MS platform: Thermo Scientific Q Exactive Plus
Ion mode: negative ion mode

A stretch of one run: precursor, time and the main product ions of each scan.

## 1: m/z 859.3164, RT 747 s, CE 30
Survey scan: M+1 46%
110.897 444
128.085 380
139.121 431
396.164 496
407.283 999
439.373 446
470.132 484
508.059 552

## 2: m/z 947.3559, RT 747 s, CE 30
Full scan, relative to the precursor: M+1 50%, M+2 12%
133.839 867
337.750 972
513.818 922
540.514 854
772.521 999

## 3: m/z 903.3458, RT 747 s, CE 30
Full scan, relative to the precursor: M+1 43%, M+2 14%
75.099 604
78.084 597
599.515 793
688.991 633
772.624 999
772.747 795

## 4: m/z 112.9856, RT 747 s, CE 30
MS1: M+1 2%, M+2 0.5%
51.352 686
55.145 705
61.361 705
67.941 873
68.119 793
70.575 880
70.630 999
72.749 828
96.948 808
97.441 812
101.055 889

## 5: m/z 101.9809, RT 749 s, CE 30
62.205 264
68.610 999
75.243 265
85.769 291
97.439 785

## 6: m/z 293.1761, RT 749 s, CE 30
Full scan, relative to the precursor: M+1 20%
68.012 221
71.014 56
96.960 109
136.981 41
165.892 57
192.116 40
211.801 36
220.147 325
221.155 999
222.158 44
236.105 918
236.129 55
237.110 47
293.178 530

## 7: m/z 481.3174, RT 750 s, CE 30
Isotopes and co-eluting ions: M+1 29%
61.988 33
96.960 297
263.721 39
435.311 97
481.320 999

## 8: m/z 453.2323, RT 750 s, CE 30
68.023 20
79.957 44
96.960 113
407.280 999
408.284 107
453.232 229

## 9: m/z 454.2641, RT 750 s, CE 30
68.022 94
79.957 443
96.960 109
106.981 15
165.010 65
197.000 41
227.204 20
233.073 94
407.281 44
408.228 31
408.242 17
408.284 836
409.286 52
454.267 999

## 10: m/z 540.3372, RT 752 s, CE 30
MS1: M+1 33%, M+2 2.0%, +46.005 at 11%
60.037 15
60.040 53
66.924 7
73.055 7
77.915 7
87.944 8
250.212 7
255.233 16
299.240 6
425.173 7
480.313 12
540.337 999

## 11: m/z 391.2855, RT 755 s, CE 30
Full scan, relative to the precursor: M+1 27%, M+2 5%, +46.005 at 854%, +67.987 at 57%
373.275 29
391.285 999

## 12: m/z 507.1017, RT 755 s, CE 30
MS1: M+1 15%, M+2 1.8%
61.988 175
243.042 247
263.048 196
267.026 438
287.032 874
307.038 592
327.045 425
347.051 380
367.057 537
387.063 594
407.069 338
427.076 226
447.082 295
507.100 999

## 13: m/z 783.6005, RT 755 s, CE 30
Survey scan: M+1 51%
391.285 999
392.288 123
409.295 75
783.600 60

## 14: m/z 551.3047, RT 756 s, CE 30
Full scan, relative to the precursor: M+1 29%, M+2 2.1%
67.968 54
84.009 10
96.960 79
163.916 8
312.150 10
461.963 8
551.305 999

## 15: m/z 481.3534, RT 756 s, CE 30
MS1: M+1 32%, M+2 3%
67.901 330
78.959 342
89.024 999
96.960 788
152.996 437
261.227 402
265.710 448
351.400 341
413.267 500

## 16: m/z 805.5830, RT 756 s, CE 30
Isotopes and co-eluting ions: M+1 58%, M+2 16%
65.000 24
68.096 173
88.119 30
139.103 24
391.285 596
392.290 105
402.098 27
409.298 68
486.001 29
805.583 999

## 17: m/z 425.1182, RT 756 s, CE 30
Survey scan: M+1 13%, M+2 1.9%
58.937 721
117.849 628
261.821 708
368.896 712
395.267 679
425.117 999

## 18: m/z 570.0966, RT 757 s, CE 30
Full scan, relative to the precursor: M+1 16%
51.647 190
61.988 999
63.675 176
68.122 765
68.126 557
70.409 176
97.440 537
106.225 190
284.269 275
297.596 218
507.104 235

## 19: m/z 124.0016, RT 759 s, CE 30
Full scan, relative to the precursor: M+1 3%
50.679 858
53.641 858
56.152 751
57.196 783
65.227 774
72.018 835
78.144 999
88.933 839

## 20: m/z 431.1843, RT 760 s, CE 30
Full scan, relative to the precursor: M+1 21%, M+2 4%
355.167 317
385.180 460
388.867 209
431.184 999

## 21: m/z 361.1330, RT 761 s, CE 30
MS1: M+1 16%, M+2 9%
67.993 21
67.997 40
104.005 8
202.929 10
277.039 22
343.123 10
345.100 44
359.120 14
361.133 999

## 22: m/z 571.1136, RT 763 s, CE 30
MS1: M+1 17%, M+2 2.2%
152.996 444
267.043 188
287.050 258
291.028 184
311.034 718
331.039 442
351.045 471
371.051 456
391.059 244
411.063 347
431.069 392
451.077 370
471.079 239
571.114 999

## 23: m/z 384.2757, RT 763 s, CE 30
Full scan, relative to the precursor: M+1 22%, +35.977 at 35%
112.986 293
121.029 904
122.033 435
145.098 999
146.102 349
314.076 186
340.094 171
345.724 183

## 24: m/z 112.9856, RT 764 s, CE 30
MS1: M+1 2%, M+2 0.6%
50.353 783
53.876 999
60.578 880
64.030 884

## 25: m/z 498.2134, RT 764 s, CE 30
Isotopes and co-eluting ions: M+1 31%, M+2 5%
68.036 393
79.015 60
84.009 999
86.123 57
96.960 106
168.176 61
177.862 52
439.007 60
468.010 53

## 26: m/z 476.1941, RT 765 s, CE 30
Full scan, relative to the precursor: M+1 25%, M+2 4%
61.988 999
78.959 500
96.961 202
137.929 178
193.186 175
237.239 183
277.218 174
279.225 526
472.403 210

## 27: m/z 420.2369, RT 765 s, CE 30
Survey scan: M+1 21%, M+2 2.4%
99.081 44
127.077 28
129.092 453
183.139 61
223.132 165
267.121 98
278.113 35
299.200 36
317.210 158
331.190 24
335.220 999
336.224 69
374.243 107
379.211 34

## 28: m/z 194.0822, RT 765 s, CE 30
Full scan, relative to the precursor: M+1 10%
179.059 9
194.082 999

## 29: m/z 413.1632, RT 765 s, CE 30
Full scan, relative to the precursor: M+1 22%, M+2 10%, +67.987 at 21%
115.921 27
116.929 84
161.963 26
183.140 24
185.027 79
197.150 23
271.065 25
306.682 26
365.142 64
367.158 999
368.161 54
399.146 254
400.154 33
413.165 48

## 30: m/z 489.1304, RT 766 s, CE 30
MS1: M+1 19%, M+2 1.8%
51.990 95
59.020 105
109.143 102
180.805 103
343.094 125
487.164 114
489.130 999

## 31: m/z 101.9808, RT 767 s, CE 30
66.487 452
69.527 999
97.441 475

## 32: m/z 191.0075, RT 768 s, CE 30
56.996 33
58.959 47
61.988 12
87.925 60
102.949 999
103.920 27
123.946 23
146.939 303

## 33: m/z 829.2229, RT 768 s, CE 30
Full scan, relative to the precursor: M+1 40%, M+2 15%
121.029 999
165.019 62
181.066 73
209.045 525
225.056 156
313.073 150
357.061 71
357.100 109
401.090 214
445.114 64
772.263 55
829.222 283

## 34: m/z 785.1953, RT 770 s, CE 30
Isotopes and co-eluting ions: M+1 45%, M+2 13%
121.029 999
122.033 37
165.019 33
181.066 21
191.035 19
209.046 790
210.049 33
225.056 20
313.072 93
357.062 25
401.088 74
785.195 185

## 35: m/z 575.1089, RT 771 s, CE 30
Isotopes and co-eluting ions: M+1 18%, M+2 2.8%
78.959 317
83.891 265
124.939 287
136.150 300
205.014 269
309.036 346
315.375 266
350.183 275
389.059 479
409.064 427
429.070 756
527.730 338
575.106 999

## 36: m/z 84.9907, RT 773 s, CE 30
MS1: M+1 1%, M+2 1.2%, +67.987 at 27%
62.654 799
70.463 999
71.347 894

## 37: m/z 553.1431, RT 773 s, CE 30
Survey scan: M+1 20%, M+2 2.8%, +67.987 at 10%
58.975 77
96.960 108
156.081 82
178.195 92
329.058 208
387.102 463
407.104 139
498.656 95
522.587 101
553.142 999

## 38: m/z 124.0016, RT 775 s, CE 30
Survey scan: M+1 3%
54.226 328
56.271 315
68.050 254
70.912 346
72.120 322
86.550 256
92.059 260
95.352 286
97.436 646
97.442 999
98.612 307

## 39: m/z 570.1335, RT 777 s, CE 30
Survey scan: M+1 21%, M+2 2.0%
61.988 999
253.218 11

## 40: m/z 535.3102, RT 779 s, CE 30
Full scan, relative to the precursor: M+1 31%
96.960 45
133.829 7
461.220 8
535.310 999

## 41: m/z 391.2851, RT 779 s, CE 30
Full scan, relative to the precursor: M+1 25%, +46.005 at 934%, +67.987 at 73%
373.275 7
391.285 999

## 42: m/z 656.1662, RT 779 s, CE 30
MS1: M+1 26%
61.988 410
67.995 306
84.009 999
217.211 44
289.872 46
293.042 54
293.978 45
333.059 42
373.059 55
380.754 45
408.983 51
431.107 117
451.114 68
531.553 47

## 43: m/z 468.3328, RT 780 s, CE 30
86.990 340
98.956 338
241.217 999
398.248 371

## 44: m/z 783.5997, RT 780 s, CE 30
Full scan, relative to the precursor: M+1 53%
391.285 999
392.288 128
409.296 58
783.600 71

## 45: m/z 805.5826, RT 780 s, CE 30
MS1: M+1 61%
67.977 14
391.285 661
392.289 87
395.256 13
409.295 55
410.300 7
413.267 55
414.272 7
457.258 7
805.583 999

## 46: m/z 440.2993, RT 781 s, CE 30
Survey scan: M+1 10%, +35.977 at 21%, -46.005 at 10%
241.217 14
243.223 19
391.288 11
392.288 223
393.291 107
394.294 999
395.297 25
410.299 19
411.301 12
412.305 86
440.298 25

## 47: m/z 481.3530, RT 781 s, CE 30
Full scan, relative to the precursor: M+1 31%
52.916 38
78.959 221
89.024 375
96.960 130
128.131 48
152.996 829
154.937 49
395.220 200
481.356 999

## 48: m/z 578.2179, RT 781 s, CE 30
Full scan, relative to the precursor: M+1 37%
115.920 67
116.928 96
175.941 52
269.160 50
271.212 56
441.921 46
460.230 75
473.200 105
478.241 78
504.220 228
534.229 162
554.674 43
565.211 106
578.217 999

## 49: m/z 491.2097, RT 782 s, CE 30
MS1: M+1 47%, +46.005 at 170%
78.959 25
96.960 52
99.926 57
115.921 81
116.928 328
127.122 27
223.038 42
422.995 35
463.217 72
473.200 38
491.211 999

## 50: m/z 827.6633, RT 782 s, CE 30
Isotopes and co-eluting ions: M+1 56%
391.285 999
392.289 135
409.296 84
410.298 15
827.664 37

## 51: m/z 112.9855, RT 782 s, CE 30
52.463 99
57.690 115
66.396 99
67.801 256
67.805 999
71.567 108
79.754 119
97.438 500

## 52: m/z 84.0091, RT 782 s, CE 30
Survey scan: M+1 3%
67.019 116
67.874 999
73.155 117
74.748 101
78.247 110

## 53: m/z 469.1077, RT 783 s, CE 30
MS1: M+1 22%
61.988 177
67.900 999
67.996 121
78.959 269
108.867 117
123.106 132
152.996 200
171.006 191
241.218 520
303.025 134

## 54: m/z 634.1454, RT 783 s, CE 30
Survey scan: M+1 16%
61.988 999
126.079 26
171.007 30
194.832 31
413.265 50
415.060 32
515.089 35
535.099 44

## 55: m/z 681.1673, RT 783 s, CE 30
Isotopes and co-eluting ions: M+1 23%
61.988 647
118.995 130
352.939 130
417.071 168
475.113 277
495.121 420
535.129 167
681.167 999

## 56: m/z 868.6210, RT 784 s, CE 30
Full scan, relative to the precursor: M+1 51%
78.959 65
132.146 27
140.012 48
184.902 26
196.038 101
279.233 999
280.235 127
299.077 29
345.750 29
380.124 29
476.278 902
477.282 162
597.773 32
649.420 29

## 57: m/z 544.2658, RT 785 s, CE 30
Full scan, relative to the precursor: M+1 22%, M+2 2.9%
52.922 56
61.988 24
68.002 121
78.959 358
96.969 28
152.996 183
171.006 197
279.233 206
402.240 21
476.206 22
476.278 999
476.348 32
477.282 78
544.265 39

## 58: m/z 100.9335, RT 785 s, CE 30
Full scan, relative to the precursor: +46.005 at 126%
51.595 991
52.293 965
70.628 982
92.796 895
93.050 999

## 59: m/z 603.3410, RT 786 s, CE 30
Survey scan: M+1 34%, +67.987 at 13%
78.959 708
84.009 166
96.970 90
125.001 221
152.996 929
224.069 124
279.233 929
433.236 999
459.251 381
460.257 146
471.749 100
518.326 209
535.309 260
567.261 109

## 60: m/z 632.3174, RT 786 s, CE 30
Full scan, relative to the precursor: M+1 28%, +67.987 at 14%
68.060 55
68.064 12
78.959 11
112.985 999
145.029 16
279.234 16
378.036 12
598.648 12
